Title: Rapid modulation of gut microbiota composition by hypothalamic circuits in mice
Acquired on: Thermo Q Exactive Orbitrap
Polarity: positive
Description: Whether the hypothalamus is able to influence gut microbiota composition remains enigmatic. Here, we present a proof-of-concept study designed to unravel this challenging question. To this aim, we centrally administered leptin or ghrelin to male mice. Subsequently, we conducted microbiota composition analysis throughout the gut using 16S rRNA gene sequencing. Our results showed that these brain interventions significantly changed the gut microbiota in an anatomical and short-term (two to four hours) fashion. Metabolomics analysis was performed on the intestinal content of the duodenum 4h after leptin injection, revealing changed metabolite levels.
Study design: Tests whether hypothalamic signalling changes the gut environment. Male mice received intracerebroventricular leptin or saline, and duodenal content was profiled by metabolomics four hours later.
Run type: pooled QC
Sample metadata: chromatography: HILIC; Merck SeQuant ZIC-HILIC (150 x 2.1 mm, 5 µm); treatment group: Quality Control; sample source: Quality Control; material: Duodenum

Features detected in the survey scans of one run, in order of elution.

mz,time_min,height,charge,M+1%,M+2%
84.057,19.28,3.2e5,-,-,-
192.976,19.28,3.5e4,-,-,-
139.915,19.28,2.4e4,-,-,-
190.979,19.33,6.5e4,-,-,-
132.003,19.38,3.8e4,-,-,-
141.113,19.44,5.0e5,-,-,-
123.055,19.44,4.5e5,-,-,-
76.039,19.44,4.3e5,-,-,-
142.123,19.44,1.1e5,-,-,-
238.099,19.44,7.0e4,-,-,-
143.154,19.44,3.5e4,-,-,-
134.071,19.44,2.3e4,-,-,-
114.033,19.44,2.1e4,-,-,-
188.176,19.49,7.6e5,1,11,-
118.066,19.49,1.9e5,-,-,-
137.103,19.49,1.4e5,-,-,-
199.917,19.49,3.2e4,-,-,-
83.058,19.54,3.1e5,-,-,-
161.165,19.54,3.3e4,-,-,-
81.025,19.60,3.6e4,-,-,-
137.103,19.70,1.4e5,-,-,-
218.981,19.70,2.6e4,-,-,-
153.102,19.70,2.6e4,-,-,-
243.899,19.70,2.4e4,-,-,-
310.310,19.70,2.2e4,-,-,-
82.048,19.76,5.7e5,-,-,-
123.055,19.76,4.7e5,-,-,-
165.925,19.76,9.9e4,-,-,-
181.899,19.76,3.5e4,-,-,-
230.915,19.76,3.0e4,-,-,-
96.922,19.76,2.8e4,-,-,-
95.063,19.76,2.8e4,-,-,-
74.099,19.76,2.1e4,-,-,-
80.033,19.81,2.1e4,-,-,-
79.990,19.87,4.9e5,-,-,-
76.039,19.87,3.9e5,-,-,-
131.129,19.87,2.1e5,-,-,-
60.045,19.87,1.5e5,-,-,-
183.975,19.87,3.2e4,-,-,-
83.073,19.87,2.1e4,-,-,-
179.118,19.87,2.0e4,-,-,-
141.113,19.92,5.4e5,-,-,-
118.066,19.92,2.9e5,-,-,-
192.944,19.92,2.8e5,-,-,-
123.941,19.92,2.6e5,-,-,-
120.095,19.92,1.6e5,-,-,-
158.964,19.92,1.0e5,-,-,-
208.918,19.92,9.3e4,-,-,-
277.922,19.92,6.7e4,-,-,-
160.133,19.92,3.1e4,-,-,-
215.980,19.92,2.8e4,-,-,-
110.056,19.92,2.6e4,-,-,-
75.094,19.92,2.1e4,-,-,-
239.149,19.92,2.1e4,-,-,-
81.065,19.97,2.5e4,-,-,-
188.176,20.13,1.7e5,-,-,-
203.971,20.19,2.1e4,-,-,-
190.126,20.19,2.1e4,-,-,-
154.086,20.19,2.1e4,-,-,-
137.046,20.24,8.0e5,-,-,-
136.062,20.24,5.2e5,-,-,-
79.990,20.24,5.2e5,-,-,-
115.070,20.24,4.8e5,-,-,-
62.060,20.24,4.0e5,-,-,-
118.066,20.24,2.5e5,-,-,-
61.029,20.24,2.4e5,-,-,-
76.076,20.24,1.9e5,-,-,-
103.123,20.24,6.7e4,-,-,-
111.044,20.24,5.3e4,-,-,-
155.081,20.24,3.9e4,-,-,-
75.063,20.24,3.1e4,-,-,-
122.060,20.24,2.9e4,-,-,-
216.006,20.24,2.2e4,-,-,-
196.097,20.24,2.2e4,-,-,-
131.120,20.24,2.2e4,-,-,-
148.073,20.24,2.1e4,-,-,-
171.076,20.24,2.1e4,-,-,-
393.297,20.24,2.1e4,-,-,-
88.076,20.29,9.2e5,-,-,-
114.062,20.29,7.6e4,-,-,-
114.034,20.29,2.9e4,-,-,-
76.039,20.35,4.6e5,-,-,-
196.004,20.35,4.6e4,-,-,-
201.123,20.35,2.7e4,-,-,-
181.988,20.40,1.7e5,-,-,-
159.149,20.40,4.2e4,-,-,-
166.072,20.45,2.1e4,-,-,-
137.046,20.51,8.7e5,-,-,-
208.039,20.51,5.3e5,1,8,-
82.048,20.51,5.1e5,-,-,-
102.091,20.51,2.9e5,-,-,-
193.974,20.51,2.9e5,-,-,-
61.040,20.51,1.8e5,-,-,-
227.034,20.51,1.7e5,-,-,-
102.034,20.51,1.3e5,-,-,-
210.964,20.51,9.8e4,-,-,-
268.980,20.51,9.5e4,-,-,-
220.934,20.51,7.9e4,-,-,-
140.001,20.51,6.4e4,-,-,-
171.006,20.51,5.9e4,-,-,-
84.066,20.51,4.8e4,-,-,-
224.971,20.51,3.6e4,-,-,-
203.009,20.51,3.5e4,-,-,-
241.049,20.51,3.4e4,-,-,-
310.986,20.51,3.1e4,-,-,-
234.950,20.51,2.8e4,-,-,-
128.143,20.51,2.8e4,-,-,-
302.914,20.51,2.7e4,-,-,-
295.941,20.51,2.6e4,-,-,-
340.921,20.51,2.6e4,-,-,-
264.025,20.51,2.6e4,-,-,-
352.296,20.51,2.5e4,-,-,-
124.089,20.51,2.2e4,-,-,-
369.263,20.51,2.2e4,-,-,-
271.916,20.51,2.1e4,-,-,-
152.947,20.51,2.1e4,-,-,-
181.028,20.56,6.9e5,1,6,-
225.029,20.56,4.1e5,1,7,-
184.003,20.56,2.5e5,-,-,-
125.986,20.56,2.3e5,-,-,-
122.547,20.56,1.2e5,-,-,-
186.007,20.56,1.0e5,-,-,-
296.970,20.56,8.9e4,-,-,-
186.019,20.56,8.4e4,-,-,-
139.018,20.56,8.0e4,-,-,-
251.990,20.56,7.8e4,-,-,-
207.989,20.56,7.6e4,-,-,-
213.018,20.56,7.0e4,-,-,-
312.943,20.56,6.5e4,-,-,-
222.055,20.56,6.3e4,-,-,-
313.960,20.56,5.8e4,-,-,-
241.961,20.56,5.2e4,-,-,-
222.998,20.56,4.4e4,-,-,-
237.924,20.56,4.1e4,-,-,-
255.944,20.56,3.8e4,-,-,-
200.023,20.56,3.8e4,-,-,-
244.035,20.56,3.4e4,-,-,-
329.933,20.56,3.3e4,-,-,-
227.954,20.56,3.1e4,-,-,-
323.931,20.56,3.0e4,-,-,-
140.107,20.56,2.9e4,-,-,-
288.921,20.56,2.8e4,-,-,-
198.010,20.56,2.8e4,-,-,-
218.984,20.56,2.4e4,-,-,-
79.021,20.56,2.3e4,-,-,-
76.039,20.62,3.3e5,-,-,-
129.139,20.62,4.4e4,-,-,-
142.098,20.62,2.6e4,-,-,-
305.912,20.62,2.4e4,-,-,-
283.103,20.62,2.1e4,-,-,-
62.060,20.67,2.3e5,-,-,-
235.000,20.67,2.8e4,-,-,-
185.023,20.67,2.2e4,-,-,-
285.912,20.78,2.5e4,-,-,-
142.976,20.78,2.4e4,-,-,-
137.046,20.94,7.5e5,-,-,-
122.084,20.94,4.7e5,-,-,-
118.066,20.94,1.7e5,-,-,-
138.116,20.94,4.7e4,-,-,-
175.107,20.94,3.0e4,-,-,-
195.980,20.94,2.5e4,-,-,-
155.093,20.94,2.3e4,-,-,-
115.069,20.99,4.6e5,-,-,-
141.113,20.99,4.4e5,-,-,-
76.039,20.99,3.3e5,-,-,-
83.063,20.99,2.2e5,-,-,-
164.107,20.99,2.5e4,-,-,-
179.118,20.99,2.2e4,-,-,-
110.071,20.99,2.1e4,-,-,-
202.155,20.99,2.0e4,-,-,-
312.931,21.04,2.5e4,-,-,-
83.058,21.10,2.6e5,-,-,-
205.097,21.10,2.1e4,-,-,-
229.154,21.15,3.3e4,-,-,-
110.057,21.15,2.9e4,-,-,-
196.097,21.15,2.1e4,-,-,-
114.062,21.26,6.8e4,-,-,-
114.063,21.26,6.6e4,-,-,-
134.045,21.26,2.7e4,-,-,-
130.097,21.26,2.5e4,-,-,-
129.092,21.31,2.4e4,-,-,-
147.115,21.31,2.0e4,-,-,-
85.076,21.36,2.5e4,-,-,-
393.297,21.42,2.2e4,-,-,-
79.990,21.47,4.9e5,-,-,-
94.053,21.47,3.4e5,1,9,-
102.091,21.47,3.2e5,-,-,-
83.080,21.47,1.3e5,-,-,-
82.053,21.47,4.6e4,-,-,-
188.128,21.47,2.6e4,-,-,-
148.043,21.47,2.2e4,-,-,-
114.073,21.52,2.4e4,-,-,-
348.310,21.52,2.4e4,-,-,-
137.103,21.58,7.8e4,-,-,-
84.066,21.58,4.4e4,-,-,-
125.939,21.58,2.4e4,-,-,-
191.928,21.63,2.6e4,-,-,-
174.112,21.63,2.4e4,-,-,-
76.039,21.74,3.4e5,-,-,-
178.123,21.74,5.7e4,-,-,-
